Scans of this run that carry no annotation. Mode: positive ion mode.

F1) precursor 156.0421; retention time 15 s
81.0480(23)
82.0537(40)
83.0629(30)
93.0483(19)
95.0613(35)
96.0680(50)
97.0772(49)
98.0979(37)
110.0713(100)
125.0703(76)

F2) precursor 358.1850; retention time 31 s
70.0665(6)
84.0443(4)
84.0810(17)
86.0973(28)
102.0541(6)
110.0716(4)
120.0803(4)
129.1021(100)
130.0883(3)
130.1041(6)
141.1005(5)
143.1174(3)
156.1026(4)
157.1330(4)
167.0881(3)
169.0620(4)
169.0958(7)
183.1113(11)
185.0911(12)
186.1239(25)
187.1061(4)
196.0595(4)
197.0573(5)
199.1069(22)
201.1239(19)
204.1327(15)
205.1401(4)
209.0933(4)
213.0879(4)
226.1178(5)
227.1010(11)
228.1066(3)
244.1316(9)
261.1562(22)
284.1289(3)
315.1635(4)

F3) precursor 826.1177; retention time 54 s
146.0598(2)
188.0709(27)
189.0738(3)
205.0968(12)
622.0291(100)
623.0328(16)

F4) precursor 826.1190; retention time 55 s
188.0708(27)
189.0742(4)
205.0970(12)
206.1012(2)
622.0289(100)
623.0310(16)

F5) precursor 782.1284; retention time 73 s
144.0809(100)
145.0842(12)
161.1067(19)
162.1094(2)
622.0286(20)
623.0334(3)

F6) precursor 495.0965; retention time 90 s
110.0729(8)
190.9989(10)
209.0121(26)
227.0227(35)
227.1034(5)
228.0271(5)
235.1130(8)
245.0320(81)
246.0342(8)
263.0431(6)
343.0473(20)
344.0524(9)
346.1484(5)
361.0592(100)
362.0650(11)

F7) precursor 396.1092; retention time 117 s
137.0415(5)
194.0660(19)
195.0734(5)
196.0809(3)
221.0780(9)
222.0647(5)
245.0765(8)
275.0880(4)
302.0994(100)
303.1021(16)
348.1060(12)

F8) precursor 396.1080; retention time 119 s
129.1018(5)
164.0583(3)
194.0675(27)
217.0839(8)
221.0766(3)
222.0558(5)
245.0785(9)
275.0915(5)
302.0474(3)
302.0984(100)
303.1067(13)
304.1077(4)
330.0950(3)
348.1051(14)
349.1042(3)

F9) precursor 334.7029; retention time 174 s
70.0665(33)
71.0675(2)
72.0818(15)
84.0821(11)
102.0546(5)
110.0713(4)
116.0693(4)
120.0803(3)
129.1016(20)
130.0861(26)
138.0882(2)
147.1122(40)
148.1154(2)
156.1034(2)
169.1329(4)
183.1127(7)
197.1279(3)
199.1077(96)
200.1104(8)
201.1240(19)
209.1330(3)
226.1546(12)
227.1021(85)
228.1046(7)
229.1138(2)
244.1655(100)
245.1671(13)
280.1653(2)
285.1680(12)
298.1764(2)
326.1718(17)
327.1778(2)

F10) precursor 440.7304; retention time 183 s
70.0661(4)
84.0453(3)
113.0707(3)
120.0811(5)
129.1017(7)
130.0897(3)
141.1023(2)
147.1120(2)
167.0836(2)
169.1337(4)
175.1178(4)
181.0961(21)
182.0896(2)
185.0968(6)
187.1059(4)
196.1425(2)
197.1269(4)
199.1071(6)
201.1216(3)
209.0925(12)
212.1368(3)
213.0855(3)
227.1030(5)
229.1311(9)
237.1337(5)
246.1582(2)
254.1619(11)
255.1624(2)
272.1715(29)
273.1724(5)
278.1495(5)
326.1826(12)
327.1796(3)
343.2082(100)
344.2126(18)

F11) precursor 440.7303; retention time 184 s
70.0672(7)
72.0808(3)
84.0442(3)
84.0818(4)
86.0966(4)
102.0558(3)
110.0705(4)
113.0716(3)
116.0731(3)
129.1034(5)
169.1337(6)
175.1177(3)
181.0972(20)
182.0956(3)
185.0934(10)
195.1133(4)
197.1311(3)
199.1057(10)
209.0918(15)
213.0846(6)
213.1236(3)
215.1374(3)
227.1022(7)
229.1290(7)
231.0998(3)
237.1376(4)
241.1261(4)
254.1607(10)
272.1711(26)
273.1759(5)
278.1466(6)
284.1580(4)
326.1815(13)
327.1779(3)
343.2100(100)
344.2119(16)

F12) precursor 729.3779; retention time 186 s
184.1082(11)
191.1037(9)
195.0761(22)
199.1075(6)
201.1246(14)
212.1034(95)
213.1038(9)
227.1026(22)
229.1178(6)
282.1076(10)
323.1362(11)
324.1208(37)
325.1210(7)
326.1725(29)
327.1772(6)
336.1584(5)
341.1447(97)
342.1490(22)
395.1942(6)
412.2193(15)
422.2009(6)
423.1869(23)
424.1862(7)
425.2406(9)
440.2148(100)
441.2163(28)
511.2919(7)
522.2573(9)
539.2823(40)
540.2846(14)
615.3340(5)
640.3316(15)
641.3256(6)
686.3505(6)
711.3651(5)
729.3769(30)

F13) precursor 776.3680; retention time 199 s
86.0976(10)
157.1338(34)
185.1286(36)
189.0869(23)
215.1403(15)
217.0828(52)
225.1255(8)
243.1374(8)
247.1322(13)
254.1496(15)
259.0908(20)
272.1612(18)
314.1714(10)
328.1133(10)
346.1243(100)
347.1249(13)
355.1957(9)
358.1621(10)
376.1701(9)
383.1928(15)
401.2036(14)
402.2070(11)
417.1629(21)
441.1928(7)
459.2069(20)
487.2094(9)
502.2510(17)
505.2126(8)
512.2282(14)
530.2458(55)
531.2506(23)
592.2497(13)
615.3354(7)
625.3204(9)
643.3302(19)
776.3675(41)

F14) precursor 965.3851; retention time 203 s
184.1078(3)
212.1034(17)
213.0895(4)
230.0769(4)
279.0987(2)
296.1243(13)
327.1271(3)
328.1120(3)
330.1456(2)
344.1465(3)
345.1048(11)
346.1078(2)
376.1506(10)
377.1547(2)
393.1772(100)
394.1801(25)
395.1812(3)
413.1654(2)
430.1935(7)
440.1792(2)
442.1231(2)
458.1875(6)
460.1279(4)
491.1822(3)
508.2033(16)
509.2073(5)
527.2092(2)
545.2214(2)
555.2068(4)
556.2091(2)
573.2143(15)
574.2197(3)
784.3138(4)
948.3655(4)
949.3651(3)
965.3854(36)

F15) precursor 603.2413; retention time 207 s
70.0671(10)
86.0979(3)
120.0814(3)
129.1009(3)
130.0649(3)
132.0796(7)
133.0849(2)
143.0436(13)
159.0926(10)
169.0777(3)
183.1493(10)
185.0927(17)
186.0926(3)
187.0851(5)
201.1221(3)
205.0802(6)
211.1451(7)
213.0875(30)
214.0901(3)
217.0851(2)
227.1038(4)
229.1018(2)
243.1359(3)
245.0828(2)
261.1469(3)
274.1180(30)
275.1210(5)
284.1202(6)
299.1316(2)
302.1348(100)
303.1357(13)
304.1349(3)
358.1993(4)
359.1938(2)
373.1811(3)
412.2210(3)

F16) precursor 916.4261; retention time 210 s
199.1074(4)
227.1023(13)
244.0927(5)
341.1462(5)
342.1298(57)
343.1322(10)
359.1567(5)
413.2035(11)
441.1992(30)
442.1994(8)
457.1568(15)
458.1797(5)
470.1894(9)
539.2089(5)
554.2825(14)
555.2855(4)
556.2242(8)
567.2050(13)
568.2072(4)
585.2148(17)
586.2167(7)
656.2888(7)
666.2736(10)
667.2719(5)
673.3409(19)
674.3450(8)
684.2834(100)
685.2858(33)
686.2886(8)
769.3692(4)
779.3581(4)
788.3666(4)
797.3687(57)
798.3715(24)
799.3720(6)
916.4248(54)

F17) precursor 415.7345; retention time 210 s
72.0820(5)
84.0829(9)
86.0980(29)
88.0402(5)
110.0716(11)
115.0871(5)
120.0808(5)
129.1017(100)
130.0510(17)
136.0786(7)
138.0897(6)
141.1042(14)
147.0759(16)
156.1005(16)
169.1329(6)
175.1236(6)
183.1151(15)
184.1014(7)
187.1089(5)
197.1620(5)
201.1229(93)
202.1265(10)
209.0923(24)
226.1171(20)
227.1019(6)
229.1236(7)
239.1144(6)
244.1289(28)
260.1623(12)
267.1147(7)
270.1757(5)
339.2035(11)
343.2001(6)
357.2113(10)
388.2522(6)
413.1888(7)

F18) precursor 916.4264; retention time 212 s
185.0902(8)
199.1099(9)
227.1026(18)
341.1445(7)
342.1303(100)
343.1336(21)
359.1577(9)
413.2039(17)
441.2006(55)
442.2094(10)
457.1546(18)
470.1907(11)
528.1932(17)
539.2012(9)
554.2806(19)
556.2234(12)
567.2025(15)
585.2152(30)
586.2125(7)
627.2623(42)
628.2675(15)
666.2723(14)
673.3397(22)
674.3463(7)
684.2823(94)
685.2887(29)
686.2880(8)
699.3298(12)
730.3522(8)
740.3479(27)
741.3521(14)
779.3593(7)
797.3688(48)
798.3763(15)
913.3646(9)
916.4290(49)

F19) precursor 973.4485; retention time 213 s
227.1034(13)
228.1067(5)
244.0940(5)
341.1456(5)
342.1303(54)
343.1339(10)
359.1547(10)
413.1992(11)
441.1987(36)
442.2017(8)
457.1585(18)
458.1908(5)
470.1888(12)
539.2056(6)
554.2827(17)
556.2271(15)
567.2079(14)
568.2089(5)
585.2151(18)
586.2101(6)
656.2903(7)
666.2722(15)
667.2741(4)
669.3029(6)
684.2840(100)
685.2867(30)
686.2903(7)
730.3577(15)
731.3657(7)
770.3714(5)
797.3677(79)
798.3689(33)
799.3780(9)
898.4167(24)
899.4154(10)
973.4473(86)

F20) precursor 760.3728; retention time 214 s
86.0986(20)
102.0542(12)
173.0948(12)
187.0714(24)
197.1290(14)
201.0884(48)
201.1230(17)
203.1374(13)
229.1179(72)
230.1197(11)
241.0837(13)
243.1331(19)
259.0931(57)
300.1570(52)
301.1585(20)
314.1726(13)
316.1137(56)
330.1293(58)
332.1832(18)
366.1643(11)
372.1757(20)
401.2013(28)
411.1927(11)
429.1995(65)
443.2108(13)
445.1574(67)
446.1582(16)
486.2944(12)
530.2430(26)
540.2257(23)
558.2410(100)
559.2448(33)
643.3326(18)
671.3243(45)
672.3330(19)
760.3752(51)

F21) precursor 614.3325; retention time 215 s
70.0672(19)
72.0832(13)
86.0978(20)
129.1038(14)
155.0834(12)
159.0908(14)
169.1342(94)
170.1351(13)
171.1117(75)
171.1472(13)
175.1156(28)
183.1499(25)
197.1289(61)
198.1333(11)
199.1078(100)
200.1159(15)
201.1213(33)
205.0962(11)
211.1414(20)
213.0883(18)
215.1369(15)
243.1310(12)
280.1667(17)
298.1767(79)
299.1805(11)
314.1369(15)
326.1664(12)
388.1804(13)
397.2464(29)
401.2012(10)
405.2108(12)
563.8104(51)
598.3129(10)
605.8353(11)
611.3275(13)
614.3333(65)

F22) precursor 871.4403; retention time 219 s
129.1003(1)
130.0514(2)
147.1120(4)
197.1265(3)
225.1198(4)
231.0956(1)
241.0805(4)
259.0925(8)
260.1570(2)
260.1959(11)
261.1984(3)
326.1750(3)
344.1833(2)
354.1681(11)
355.1670(4)
370.1265(3)
371.2267(2)
388.1364(3)
389.2443(3)
455.2184(2)
483.2099(11)
484.2177(4)
518.2908(3)
612.2432(5)
613.2542(3)
628.2197(1)
647.3286(2)
655.3067(5)
656.3362(2)
869.3757(2)
869.4329(2)
871.4421(100)

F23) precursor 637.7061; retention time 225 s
70.0665(9)
126.0542(3)
167.1192(3)
169.1340(17)
171.1126(3)
195.1122(3)
197.1286(23)
198.1308(3)
199.1121(2)
201.1243(3)
226.1537(4)
227.1033(4)
245.1132(100)
246.1167(11)
247.1206(3)
278.1846(2)
280.1658(10)
294.1785(5)
296.1968(5)
298.1767(15)
323.2076(6)
354.2491(3)
369.2492(3)
377.2189(11)
378.2264(3)
379.2301(3)
395.2319(5)
397.2444(11)
427.2552(6)
437.2639(3)
451.3044(5)
476.2856(3)
524.3135(7)
585.8519(4)
586.3486(4)
635.3827(4)

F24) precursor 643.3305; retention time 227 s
70.0679(6)
86.0976(13)
129.1010(5)
136.0755(3)
169.1339(4)
183.1489(63)
184.1527(10)
185.0534(6)
185.1623(2)
197.1292(5)
201.1269(3)
203.0658(7)
203.1384(21)
211.1443(51)
212.1458(8)
213.0881(3)
217.0810(3)
231.0616(20)
232.0624(2)
300.1914(100)
301.1928(18)
310.2140(5)
316.1496(6)
326.1710(3)
328.1107(4)
344.1454(17)
354.1695(5)
412.2051(2)
413.2719(5)
414.2802(2)
441.1970(18)
442.2023(3)
526.2822(3)
554.2792(3)
640.3993(3)
643.3331(2)

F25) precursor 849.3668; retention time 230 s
102.0558(5)
150.0579(6)
199.0711(6)
201.1222(7)
216.0983(27)
226.0821(8)
229.1184(12)
244.0931(100)
245.0895(12)
263.1416(7)
312.1558(5)
315.1674(6)
326.1366(6)
340.1490(4)
343.1613(59)
344.1487(25)
358.1623(9)
429.2355(4)
455.1778(5)
457.2284(7)
472.2047(20)
473.2013(6)
483.1719(5)
507.2128(9)
569.2184(5)
570.2101(5)
587.2319(37)
588.2369(10)
601.2475(4)
606.2809(6)
655.2932(4)
672.3198(8)
683.2925(5)
700.3184(21)
701.3221(8)
849.3663(22)

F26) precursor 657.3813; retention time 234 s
70.0667(5)
102.0557(7)
136.0754(8)
169.1325(4)
171.1139(21)
171.1467(5)
183.1454(5)
185.1656(5)
197.1307(5)
199.1073(44)
199.1441(6)
200.1114(6)
201.1255(7)
227.1031(37)
228.1044(5)
229.1181(7)
231.1700(5)
300.1559(5)
310.1402(13)
326.1718(32)
328.1502(100)
329.1539(14)
330.1620(4)
399.2244(31)
400.2273(6)
409.2088(7)
425.2412(8)
427.2195(71)
428.2218(17)
429.2253(4)
498.2910(9)
508.2793(4)
526.2886(26)
527.2872(13)
556.3373(9)
657.3817(57)

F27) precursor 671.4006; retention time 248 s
86.0971(4)
102.0568(8)
120.0814(7)
129.1018(5)
171.1152(15)
199.1075(39)
199.1861(5)
201.1217(6)
215.1406(8)
227.1010(24)
228.1059(5)
231.1716(7)
243.1351(7)
300.1555(6)
310.1386(10)
312.1958(4)
328.1503(100)
329.1540(16)
340.1883(22)
411.2595(4)
413.2368(21)
414.2385(7)
423.2180(5)
427.2186(8)
439.2565(8)
440.2573(5)
441.2363(61)
442.2388(17)
447.2184(11)
512.3060(7)
522.2899(8)
540.3052(28)
541.3022(8)
570.3481(6)
653.3818(6)
671.4010(37)

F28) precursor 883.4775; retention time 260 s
213.0866(10)
227.1007(6)
311.0797(9)
314.1342(7)
324.1541(25)
325.1644(5)
326.1714(10)
333.0689(8)
340.1825(8)
409.2073(5)
409.2438(6)
410.2166(5)
437.2358(28)
438.2392(6)
439.2556(11)
440.2577(5)
536.3059(21)
538.2495(11)
555.3071(5)
570.3591(21)
571.3493(9)
639.3113(9)
651.3375(25)
652.3395(8)
658.7943(4)
667.4050(100)
668.4059(33)
669.4158(10)
750.4013(26)
751.3953(5)
752.3905(6)
863.4846(5)
881.4915(40)
883.4808(22)

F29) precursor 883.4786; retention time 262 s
213.0865(26)
298.1786(6)
314.1347(34)
326.1696(33)
327.1693(5)
367.1599(5)
411.2602(11)
427.2208(7)
429.1542(5)
439.2540(16)
440.2591(6)
508.2041(13)
526.2160(34)
527.2137(7)
564.2431(5)
570.3503(27)
571.3519(14)
611.3062(13)
621.2896(13)
639.2990(27)
639.3801(5)
640.2948(9)
641.3058(4)
653.3477(6)
654.3585(5)
724.3839(7)
734.3657(6)
735.3687(6)
752.3768(18)
753.3872(5)
754.3912(5)
865.4765(5)
866.4672(4)
883.4783(100)

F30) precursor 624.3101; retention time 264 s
393.9712(2)
455.9857(2)
475.9957(2)
477.9897(4)
540.0059(11)
558.0165(4)
622.0289(100)

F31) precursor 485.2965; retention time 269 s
84.0456(9)
84.0817(14)
86.0974(46)
120.0779(7)
129.1020(100)
130.0493(22)
130.1047(10)
147.0770(30)
184.1104(8)
197.1652(7)
199.1805(23)
201.1246(18)
209.0922(17)
225.1677(10)
226.1189(26)
227.1759(11)
244.1280(41)
253.1668(53)
254.1681(13)
260.1589(24)
270.1897(20)
329.2182(9)
339.2042(17)
343.1983(7)
355.2839(8)
357.1755(10)
357.2128(20)
366.2493(23)
367.2491(7)
370.2565(9)
383.2790(29)
388.2530(9)
438.2693(10)
441.2956(9)
456.2806(14)
483.3407(12)

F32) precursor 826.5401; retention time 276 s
186.1223(14)
199.1465(10)
213.1615(7)
214.1196(48)
215.1228(5)
299.2162(10)
312.2348(16)
313.1831(9)
313.2338(5)
327.2029(75)
328.2080(12)
381.2502(6)
398.2818(5)
411.3002(15)
412.2524(8)
426.2729(100)
427.2757(23)
480.3237(6)
500.3412(5)
525.3400(60)
526.3394(24)
539.3589(6)
596.4080(5)
624.4084(54)
625.4157(18)
638.4241(5)
737.4895(15)
738.4941(7)
826.5412(7)

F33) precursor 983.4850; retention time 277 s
110.0717(7)
225.0993(2)
253.0934(3)
279.1685(1)
285.1357(2)
338.2054(2)
340.1249(1)
344.1439(2)
368.1195(2)
400.1603(2)
416.2271(9)
417.2294(2)
531.2565(4)
532.2635(2)
646.2831(2)
647.2893(1)
659.3233(1)
677.3248(10)
678.3249(3)
679.3380(1)
705.3210(15)
706.3265(7)
707.3253(3)
824.4027(3)
825.3914(1)
852.3876(9)
853.3959(5)
854.3928(1)
870.4013(1)
965.4692(4)
966.4814(2)
983.4849(100)

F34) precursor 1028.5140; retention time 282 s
197.1297(6)
219.1332(8)
243.1415(4)
245.0777(38)
330.1737(4)
354.1664(14)
356.1127(5)
357.1109(5)
358.1596(12)
374.1192(15)
431.2870(7)
469.1925(44)
470.1956(12)
570.2405(6)
571.2417(4)
598.2347(100)
599.2358(29)
600.2383(6)
711.3222(61)
712.3258(32)
713.3225(7)
810.3854(38)
811.3866(19)
879.3705(5)
897.4128(7)

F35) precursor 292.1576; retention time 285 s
119.0500(2)
120.0802(16)
123.0425(7)
134.0958(2)
136.0748(15)
147.0423(4)
163.1347(14)
164.1430(4)
165.0553(5)
176.1447(10)
190.1581(4)
218.1893(2)
246.2218(25)
247.2246(3)
274.2169(100)
275.2184(17)

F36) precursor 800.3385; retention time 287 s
175.1189(16)
271.1759(12)
328.0815(8)
356.0750(26)
401.2892(13)
402.2972(7)
516.3096(13)
517.3146(8)
542.2919(14)
756.3528(35)
757.3499(13)
798.3611(6)
800.3434(100)

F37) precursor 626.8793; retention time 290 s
120.0815(8)
129.1016(11)
197.1305(5)
226.1178(8)
235.1209(5)
239.1752(7)
338.2109(7)
342.2045(5)
393.9708(6)
477.9980(10)
503.3072(5)
542.0136(6)
623.0343(39)
624.0351(100)
625.0325(12)
626.8747(11)

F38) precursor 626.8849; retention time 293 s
120.0812(4)
136.0742(4)
243.1353(4)
260.1982(5)
477.9947(7)
541.0073(6)
542.0209(10)
560.0191(4)
623.0311(27)
624.0324(100)
625.0336(16)

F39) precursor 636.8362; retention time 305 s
84.0829(21)
86.0970(75)
104.0528(11)
129.1018(100)
136.0753(90)
137.0779(13)
169.1326(9)
183.1125(18)
199.1804(11)
201.1234(84)
202.1275(15)
229.1175(53)
249.1599(11)
251.1064(10)
260.1393(26)
312.1317(8)
365.0638(10)
373.2277(10)
482.2298(10)
483.2507(8)
489.2551(12)
513.2788(11)
514.2791(8)
533.8064(10)
534.3050(9)

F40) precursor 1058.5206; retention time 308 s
120.0813(11)
185.1300(8)
215.1395(11)
242.1492(12)
261.1628(8)
263.1011(9)
276.1327(8)
277.1170(18)
334.1390(18)
335.1444(11)
361.2238(30)
377.1792(11)
389.2181(18)
390.2019(16)
405.1773(50)
406.1802(12)
428.1755(9)
447.2224(25)
448.2256(11)
473.2477(9)
490.2673(29)
500.2512(11)
518.2602(90)
519.2629(41)
603.3500(19)
604.3467(10)
631.3455(56)
632.3494(15)
665.3277(21)
709.3275(7)
750.4241(8)
778.4200(18)
779.4077(8)
893.4395(26)
894.4426(11)
1058.5211(100)

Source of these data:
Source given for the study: food metagenome
Instrument: maXis
Method: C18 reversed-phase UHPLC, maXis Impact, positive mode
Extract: ethanol
Material: beef
Project: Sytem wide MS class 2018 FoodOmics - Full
